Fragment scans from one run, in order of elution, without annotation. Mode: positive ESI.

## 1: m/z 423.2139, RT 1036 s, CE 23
ProductMz	I(rel)
63.091	1
70.089	1
89.060	2
119.081	1
188.062	1
232.107	1
257.954	1
352.039	1
380.325	1
420.040	1
423.214	100

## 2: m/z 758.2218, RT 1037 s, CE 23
ProductMz	I(rel)
118.965	32
174.937	39
184.074	70
248.897	37
272.943	33
281.052	57
299.063	87
300.062	100
301.058	68
309.376	33
356.070	42
417.033	40
430.092	52
431.086	42
432.092	36
505.106	37
506.105	56
560.696	36

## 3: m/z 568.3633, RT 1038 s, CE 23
ProductMz	I(rel)
63.092	14
67.990	15
130.167	12
248.240	14
370.787	12
434.180	13
483.272	100

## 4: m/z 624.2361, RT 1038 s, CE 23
ProductMz	I(rel)
97.034	92
230.902	82
273.834	91
295.102	100
346.373	97

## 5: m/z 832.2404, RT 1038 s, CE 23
ProductMz	I(rel)
144.965	6
197.081	6
221.085	11
239.095	17
248.178	6
252.876	6
281.052	12
299.062	31
355.070	100
359.029	16
409.826	5
415.037	20
429.089	15
503.107	7
591.732	6
739.422	5

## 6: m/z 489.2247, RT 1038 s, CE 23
ProductMz	I(rel)
377.187	1
418.999	1
433.250	1
489.225	100

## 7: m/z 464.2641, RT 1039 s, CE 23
ProductMz	I(rel)
60.921	100
72.903	82
79.097	71
92.920	88
179.133	94
349.723	84
359.997	94
445.748	88

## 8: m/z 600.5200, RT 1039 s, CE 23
ProductMz	I(rel)
68.643	52
89.060	100
103.764	49
140.833	56
231.397	55
479.350	49

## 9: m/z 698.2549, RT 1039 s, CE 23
ProductMz	I(rel)
102.128	100
111.086	12
239.095	20
295.104	21
369.122	32
370.287	13
425.365	15
509.456	25
537.487	26

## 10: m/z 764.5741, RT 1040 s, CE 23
ProductMz	I(rel)
85.101	5
102.128	100
296.040	5
530.966	4
607.391	20
610.451	4
610.523	5
663.455	33
669.360	4

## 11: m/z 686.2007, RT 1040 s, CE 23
ProductMz	I(rel)
221.084	13
225.043	9
239.095	20
239.779	7
301.060	6
343.014	7
343.126	6
355.071	34
356.071	19
357.067	33
359.030	24
360.030	19
361.026	29
429.088	51
430.090	34
431.086	100
643.591	9
686.203	20

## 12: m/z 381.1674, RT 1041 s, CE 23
ProductMz	I(rel)
380.352	1
381.167	100
381.297	6
381.356	2

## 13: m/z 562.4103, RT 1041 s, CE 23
ProductMz	I(rel)
92.040	83
154.873	88
180.838	91
247.895	83
397.332	88
500.392	100

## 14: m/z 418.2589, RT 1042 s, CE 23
ProductMz	I(rel)
162.101	69
418.259	100

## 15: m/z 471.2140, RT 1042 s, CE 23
ProductMz	I(rel)
139.091	2
166.947	2
183.028	2
237.132	2
255.873	2
276.950	2
306.109	2
364.315	2
393.970	2
471.214	100

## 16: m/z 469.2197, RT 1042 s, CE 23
ProductMz	I(rel)
59.052	2
74.079	2
75.887	2
312.932	2
437.977	2
443.973	2
469.219	100

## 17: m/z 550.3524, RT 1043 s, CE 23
ProductMz	I(rel)
69.059	80
150.170	84
324.376	88
341.324	100
378.334	79
410.980	89
523.382	81

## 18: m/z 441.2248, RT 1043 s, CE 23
ProductMz	I(rel)
441.191	4
441.224	100
441.297	5

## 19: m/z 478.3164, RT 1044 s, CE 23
ProductMz	I(rel)
55.050	81
92.027	78
130.143	100
165.805	79
227.257	85
311.851	75
363.299	70

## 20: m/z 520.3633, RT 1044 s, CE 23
ProductMz	I(rel)
66.927	86
106.870	92
157.183	90
216.094	100
405.375	93
429.115	90

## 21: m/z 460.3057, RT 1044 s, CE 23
ProductMz	I(rel)
50.742	65
51.522	76
52.332	71
93.319	63
112.963	70
114.815	65
135.784	67
147.749	81
155.784	66
157.478	67
204.935	70
243.658	68
421.569	78
460.302	100

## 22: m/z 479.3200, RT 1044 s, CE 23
ProductMz	I(rel)
68.216	90
70.542	80
80.127	88
81.439	99
90.514	88
90.748	89
94.603	82
155.728	100
166.756	85
210.459	94
332.933	98
375.980	93
391.293	97

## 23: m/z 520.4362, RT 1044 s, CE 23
ProductMz	I(rel)
92.025	49
97.051	47
167.124	52
202.089	100
303.335	45

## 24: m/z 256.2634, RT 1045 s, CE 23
ProductMz	I(rel)
256.185	1
256.263	100

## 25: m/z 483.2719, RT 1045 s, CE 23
ProductMz	I(rel)
75.894	6
107.967	40
124.127	5
133.086	11
177.112	9
206.994	5
209.118	6
219.055	6
229.215	6
399.178	100
467.357	16

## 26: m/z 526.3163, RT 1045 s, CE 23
ProductMz	I(rel)
56.002	7
107.967	20
133.086	12
146.035	8
304.011	7
327.201	26
441.224	100
461.255	7

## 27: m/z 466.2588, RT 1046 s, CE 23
ProductMz	I(rel)
107.966	55
142.146	50
272.982	56
286.233	51
381.169	100
409.239	46
439.983	62

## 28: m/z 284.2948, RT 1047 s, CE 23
ProductMz	I(rel)
284.295	100

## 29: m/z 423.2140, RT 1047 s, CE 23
ProductMz	I(rel)
57.070	1
58.891	1
85.101	1
89.060	2
133.001	1
133.086	1
138.093	1
166.802	1
195.783	1
199.967	1
423.214	100

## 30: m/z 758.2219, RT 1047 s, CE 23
ProductMz	I(rel)
149.045	10
167.056	12
221.084	14
225.043	8
239.095	19
281.051	29
295.104	5
299.062	100
341.019	7
355.070	37
359.029	29
415.036	43
429.089	59
503.108	51
758.220	10

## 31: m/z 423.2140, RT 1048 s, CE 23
ProductMz	I(rel)
51.698	97
52.031	80
71.760	75
75.364	100
162.707	73
169.315	72
187.273	74
190.640	88
204.294	78
219.022	79
277.091	75

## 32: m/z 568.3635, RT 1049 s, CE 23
ProductMz	I(rel)
61.954	13
86.057	14
110.006	17
154.111	14
180.824	17
357.435	14
483.269	100

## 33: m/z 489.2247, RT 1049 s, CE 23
ProductMz	I(rel)
59.048	1
99.986	1
183.909	1
236.742	1
377.188	2
400.984	1
433.250	1
465.245	1
489.224	100

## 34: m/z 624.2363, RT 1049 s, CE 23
ProductMz	I(rel)
116.036	76
127.882	64
132.136	71
201.101	63
239.095	100
298.716	61
335.086	80
588.666	61

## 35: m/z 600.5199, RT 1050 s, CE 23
ProductMz	I(rel)
133.086	100
221.139	60
415.256	79
598.805	69

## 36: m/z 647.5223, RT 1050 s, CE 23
ProductMz	I(rel)
380.035	2
647.520	100

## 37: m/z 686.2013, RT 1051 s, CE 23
ProductMz	I(rel)
172.124	7
221.084	13
225.042	14
239.096	13
240.096	8
299.062	10
301.060	7
343.015	12
355.069	33
356.069	19
357.069	33
359.029	20
360.030	12
361.026	33
429.089	46
430.090	35
431.087	100
686.203	15

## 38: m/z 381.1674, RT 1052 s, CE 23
ProductMz	I(rel)
54.047	1
381.167	100

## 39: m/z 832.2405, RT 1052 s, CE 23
ProductMz	I(rel)
149.045	9
184.090	6
202.089	13
221.084	12
239.095	15
270.777	6
281.052	11
287.703	9
299.062	34
355.070	100
359.030	7
369.125	6
390.329	6
415.038	18
429.090	17
467.440	7
503.109	7
737.096	7

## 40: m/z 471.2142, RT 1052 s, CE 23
ProductMz	I(rel)
292.847	2
405.322	3
471.214	100

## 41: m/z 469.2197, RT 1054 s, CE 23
ProductMz	I(rel)
89.864	2
113.031	2
127.024	2
202.066	4
393.998	2
405.468	2
453.404	2
469.219	100

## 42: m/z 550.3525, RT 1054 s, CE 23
ProductMz	I(rel)
67.893	86
160.183	94
174.996	83
184.147	88
252.024	80
298.112	100
516.436	90

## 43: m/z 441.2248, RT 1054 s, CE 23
ProductMz	I(rel)
202.066	1
441.224	100

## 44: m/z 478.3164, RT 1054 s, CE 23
ProductMz	I(rel)
63.932	54
82.968	56
95.998	58
202.066	100
276.837	54
363.832	60
435.668	55
439.134	60
451.819	59

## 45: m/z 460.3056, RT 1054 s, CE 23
ProductMz	I(rel)
74.904	100
112.001	92
131.000	82
444.356	88

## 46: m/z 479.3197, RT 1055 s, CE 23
ProductMz	I(rel)
54.957	94
147.031	100
154.821	93
198.042	98

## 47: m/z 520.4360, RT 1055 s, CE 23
ProductMz	I(rel)
63.068	93
308.672	81
351.927	100
435.279	97
449.260	89

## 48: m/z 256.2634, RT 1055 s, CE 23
ProductMz	I(rel)
256.186	1
256.263	100

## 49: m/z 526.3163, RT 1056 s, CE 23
ProductMz	I(rel)
89.059	12
105.090	9
107.967	28
116.000	8
161.992	9
284.097	9
327.201	28
350.419	9
441.224	100
500.650	9

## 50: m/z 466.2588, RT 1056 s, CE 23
ProductMz	I(rel)
95.915	53
107.967	96
108.106	57
302.878	65
315.318	54
316.113	50
381.166	100

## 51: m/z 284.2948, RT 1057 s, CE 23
ProductMz	I(rel)
284.295	100

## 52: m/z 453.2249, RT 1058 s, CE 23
ProductMz	I(rel)
57.070	4
67.030	2
81.070	6
85.101	3
95.086	3
127.112	3
146.972	2
155.143	5
183.175	6
225.195	3
311.122	2
314.923	2
453.224	100

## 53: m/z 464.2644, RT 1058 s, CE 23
ProductMz	I(rel)
54.108	74
60.929	84
70.170	77
70.277	100
74.396	80
241.188	78
254.173	84
314.494	93
314.517	84
358.618	79
394.594	80

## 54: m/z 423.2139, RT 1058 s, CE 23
ProductMz	I(rel)
54.033	1
89.060	2
129.107	1
133.086	1
199.008	1
233.153	1
423.214	100

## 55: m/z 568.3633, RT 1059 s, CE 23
ProductMz	I(rel)
63.056	19
79.908	19
144.944	19
145.180	20
184.155	20
241.271	22
260.308	21
282.167	20
285.877	19
458.820	18
483.271	100

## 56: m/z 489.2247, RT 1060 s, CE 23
ProductMz	I(rel)
377.186	1
416.756	1
418.996	1
423.922	1
433.246	1
445.396	1
489.224	100

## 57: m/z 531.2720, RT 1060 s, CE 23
ProductMz	I(rel)
61.035	2
105.000	3
117.972	2
369.301	2
437.293	2
475.400	2
531.272	100

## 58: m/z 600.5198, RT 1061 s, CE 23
ProductMz	I(rel)
129.069	84
182.798	88
375.431	98
415.253	100

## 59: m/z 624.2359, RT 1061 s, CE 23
ProductMz	I(rel)
120.109	57
295.102	100
551.161	66
588.120	73

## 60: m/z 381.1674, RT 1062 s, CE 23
ProductMz	I(rel)
380.352	2
381.167	100
381.298	7
381.356	2

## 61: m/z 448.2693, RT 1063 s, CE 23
ProductMz	I(rel)
53.770	88
72.939	89
78.531	93
80.164	84
88.741	90
133.249	79
140.400	89
153.443	100

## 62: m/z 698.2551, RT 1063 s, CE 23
ProductMz	I(rel)
102.128	100
108.074	12
154.169	11
189.823	14
202.066	21
221.085	25
225.043	15
239.095	26
295.104	27
326.135	12
369.122	27
397.330	22
411.428	12
425.364	19
499.074	12
509.456	42
537.490	27
594.116	13

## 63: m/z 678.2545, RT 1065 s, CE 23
ProductMz	I(rel)
121.937	61
202.066	100
239.960	63

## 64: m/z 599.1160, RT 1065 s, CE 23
ProductMz	I(rel)
95.075	88
105.922	82
133.977	84
185.850	82
384.940	90
403.114	88
590.606	100

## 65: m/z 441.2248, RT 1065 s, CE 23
ProductMz	I(rel)
441.191	5
441.225	100
441.298	5

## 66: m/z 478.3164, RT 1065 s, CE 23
ProductMz	I(rel)
53.952	77
56.984	100
68.948	79
93.995	96
99.027	89
145.146	77
179.815	83
277.337	90
281.165	86

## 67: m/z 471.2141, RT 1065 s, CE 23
ProductMz	I(rel)
90.086	2
237.133	2
239.271	2
330.798	2
452.925	2
471.214	100

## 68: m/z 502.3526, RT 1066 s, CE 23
ProductMz	I(rel)
82.945	97
148.159	97
196.840	77
235.935	81
273.815	90
281.051	77
299.062	90
389.137	77
415.038	100

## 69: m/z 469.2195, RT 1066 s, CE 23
ProductMz	I(rel)
99.065	2
146.086	2
328.051	2
469.220	100

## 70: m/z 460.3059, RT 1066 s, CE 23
ProductMz	I(rel)
54.977	75
185.801	87
214.756	80
258.882	85
460.307	100

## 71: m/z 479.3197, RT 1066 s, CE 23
ProductMz	I(rel)
52.963	72
76.901	100
121.908	66
197.213	79

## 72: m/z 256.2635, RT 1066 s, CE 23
ProductMz	I(rel)
256.186	1
256.263	100

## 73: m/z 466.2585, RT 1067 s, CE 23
ProductMz	I(rel)
52.076	31
58.961	29
87.055	31
95.021	38
104.143	27
107.967	43
154.905	27
312.315	26
381.168	100
408.079	29
413.946	37

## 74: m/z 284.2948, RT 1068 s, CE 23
ProductMz	I(rel)
284.295	100

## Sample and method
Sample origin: Homo sapiens
Mass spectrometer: Thermo Orbitrap Exploris 240
Study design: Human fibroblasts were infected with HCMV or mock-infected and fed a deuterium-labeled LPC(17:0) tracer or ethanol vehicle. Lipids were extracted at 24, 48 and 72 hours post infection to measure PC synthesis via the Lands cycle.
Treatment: mock infection
Strain: HFF-hTERT fibroblasts
Material: cultured fibroblast cells
Time: 24 hours post infection
This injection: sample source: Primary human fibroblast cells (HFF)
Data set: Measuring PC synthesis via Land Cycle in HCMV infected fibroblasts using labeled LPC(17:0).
